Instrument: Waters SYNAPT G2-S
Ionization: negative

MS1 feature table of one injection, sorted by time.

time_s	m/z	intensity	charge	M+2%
388	131.970	1.7e2	-	-
389	446.867	3.3e2	-	-
389	173.083	3.1e2	-	-
389	376.901	2.6e2	-	-
389	194.940	1.8e2	-	-
389	402.863	1.5e2	-	-
390	602.857	3.9e2	-	-
390	262.925	3.7e2	-	-
390	320.885	2.8e2	-	-
390	570.888	2.6e2	-	-
391	323.220	5.7e2	-	-
391	156.895	2.7e2	-	-
391	196.985	2.5e2	-	-
391	576.827	2.2e2	-	-
391	572.848	1.9e2	-	-
392	550.841	3.3e2	-	-
392	211.908	2.0e2	-	-
392	392.849	1.8e2	-	-
392	604.870	1.8e2	-	-
394	232.913	5.2e2	-	-
394	332.880	3.4e2	-	-
394	196.025	3.1e2	-	-
394	504.859	2.7e2	-	-
394	271.874	2.6e2	-	-
394	646.855	2.5e2	-	-
394	536.840	2.5e2	-	-
394	134.866	2.0e2	-	-
394	260.916	1.9e2	-	-
394	342.903	1.8e2	-	-
394	246.937	1.5e2	-	-
394	666.834	1.3e2	-	-
395	354.926	4.4e2	-	-
395	444.862	3.7e2	-	-
395	498.827	1.9e2	-	-
396	208.961	6.1e2	-	-
396	510.881	5.8e2	-	-
396	576.860	2.8e2	-	-
396	558.886	2.1e2	-	-
396	296.889	1.8e2	-	-
397	468.894	2.8e2	-	-
397	536.881	2.7e2	-	-
397	562.895	2.5e2	-	-
397	120.938	2.0e2	-	-
398	444.887	3.2e2	-	-
399	375.164	2.8e2	-	-
399	230.955	2.1e2	-	-
399	435.855	1.9e2	-	-
400	155.947	2.4e2	-	-
400	308.911	2.1e2	-	-
400	246.920	1.8e2	-	-
400	738.797	1.7e2	-	-
400	552.869	1.4e2	-	-
400	239.871	1.3e2	-	-
401	254.916	3.9e2	-	-
401	460.869	3.3e2	-	-
401	410.860	2.7e2	-	-
401	396.890	2.6e2	-	-
401	164.895	2.1e2	-	-
401	664.831	1.9e2	-	-
401	132.868	1.7e2	-	-
402	475.837	2.7e2	-	-
402	670.811	2.6e2	-	-
402	281.248	2.3e2	-	-
402	796.831	2.0e2	-	-
402	302.900	1.8e2	-	-
402	334.876	1.4e2	-	-
403	308.098	5.6e2	-	-
403	318.952	2.9e2	-	-
403	199.096	2.8e2	-	-
403	242.872	2.1e2	-	-
403	161.894	1.8e2	-	-
404	274.882	5.7e2	-	-
404	322.891	3.8e2	-	-
404	193.084	3.3e2	-	-
404	314.910	3.1e2	-	-
404	274.062	3.0e2	-	-
404	379.921	2.9e2	-	-
404	358.874	2.7e2	-	-
404	237.870	2.2e2	-	-
404	602.834	2.1e2	-	-
406	184.877	3.0e2	-	-
406	528.859	3.0e2	-	-
406	176.961	2.3e2	-	-
406	94.981	2.1e2	-	-
406	354.923	2.0e2	-	-
406	484.881	1.9e2	-	-
406	596.834	1.9e2	-	-
406	440.854	1.8e2	-	-
406	146.939	1.6e2	-	-
406	522.915	1.5e2	-	-
407	255.052	5.2e2	-	-
407	626.872	2.6e2	-	-
407	498.829	1.7e2	-	-
407	436.872	1.6e2	-	-
408	466.885	4.1e2	-	-
408	250.964	3.0e2	-	-
408	238.870	2.5e2	-	-
408	226.966	2.0e2	-	-
409	500.267	5.9e2	-	-
409	206.898	3.3e2	-	-
409	686.820	2.2e2	-	-
409	360.877	2.0e2	-	-
409	210.904	1.8e2	-	-
409	548.835	1.5e2	-	-
410	89.025	5.0e2	-	-
410	292.891	3.9e2	-	-
410	262.927	2.8e2	-	-
410	412.862	2.0e2	-	-
410	410.856	1.9e2	-	-
410	428.960	1.8e2	-	-
410	718.855	1.6e2	-	-
411	244.887	2.9e2	-	-
411	328.903	2.6e2	-	-
412	157.012	6.1e2	-	-
412	274.884	5.3e2	-	-
412	218.983	3.7e2	-	-
412	360.973	3.2e2	-	-
412	320.924	2.5e2	-	-
412	120.938	2.4e2	-	-
412	254.918	2.4e2	-	-
412	572.851	1.6e2	-	-
412	280.118	1.3e2	-	-
413	224.062	3.9e2	-	-
413	434.918	3.1e2	-	-
413	512.876	2.8e2	-	-
413	648.828	2.3e2	-	-
413	544.830	1.9e2	-	-
413	768.776	1.7e2	-	-
413	129.976	1.6e2	-	-
414	442.895	6.7e2	-	-
414	272.882	4.7e2	-	-
414	453.924	3.1e2	-	-
414	136.936	2.8e2	-	-
414	322.891	2.2e2	-	-
415	256.237	6.0e2	-	-
415	508.874	4.0e2	-	-
415	376.904	3.6e2	-	-
415	246.074	2.9e2	-	-
415	387.128	2.5e2	-	-
415	496.889	2.1e2	-	-
415	322.914	1.9e2	-	-
420	1073.536	4.2e2	-	-
421	1137.514	3.6e2	-	-
422	513.239	5.5e2	-	-
422	636.193	3.2e2	-	-
422	750.250	3.1e2	-	-
422	588.208	2.4e2	-	-
424	613.209	4.3e2	-	-
424	656.202	3.8e2	-	-
425	672.239	6.0e2	-	-
425	655.202	4.2e2	-	-
425	638.191	3.4e2	-	-
425	721.249	3.4e2	-	-
425	722.184	3.3e2	-	-
426	778.200	5.5e2	-	-
426	912.173	4.3e2	-	-
426	1058.178	3.3e2	-	-
426	289.886	2.8e2	-	-
427	514.889	7.2e2	-	-
428	398.903	3.2e2	-	-
428	120.938	1.8e2	-	-
430	263.878	6.1e2	-	-
430	394.886	5.4e2	-	-
430	398.867	3.6e2	-	-
430	265.874	3.3e2	-	-
430	528.858	3.1e2	-	-
430	251.095	2.9e2	-	-
430	254.906	2.8e2	-	-
430	396.888	2.7e2	-	-
430	118.966	1.7e2	-	-
431	157.012	5.2e2	-	-
431	178.934	4.8e2	-	-
431	330.915	3.7e2	-	-
431	510.882	2.5e2	-	-
431	354.926	2.2e2	-	-
431	244.888	2.2e2	-	-
431	308.913	1.7e2	-	-
431	128.036	1.5e2	-	-
432	382.894	5.1e2	-	-
432	240.911	4.8e2	-	-
432	178.051	4.5e2	-	-
432	512.851	3.7e2	-	-
432	428.902	2.8e2	-	-
432	718.856	1.7e2	-	-
433	330.911	5.0e2	-	-
433	724.869	3.8e2	-	-
433	440.887	3.1e2	-	-
433	196.906	2.1e2	-	-
433	585.266	2.1e2	-	-
433	344.876	1.7e2	-	-
433	790.810	1.5e2	-	-
434	164.928	6.8e2	-	-
434	150.916	5.6e2	-	-
434	360.912	4.7e2	-	-
434	166.910	4.0e2	-	-
434	256.910	3.0e2	-	-
434	602.860	2.2e2	-	-
434	238.079	2.2e2	-	-
434	181.976	2.1e2	-	-
434	148.957	2.0e2	-	-
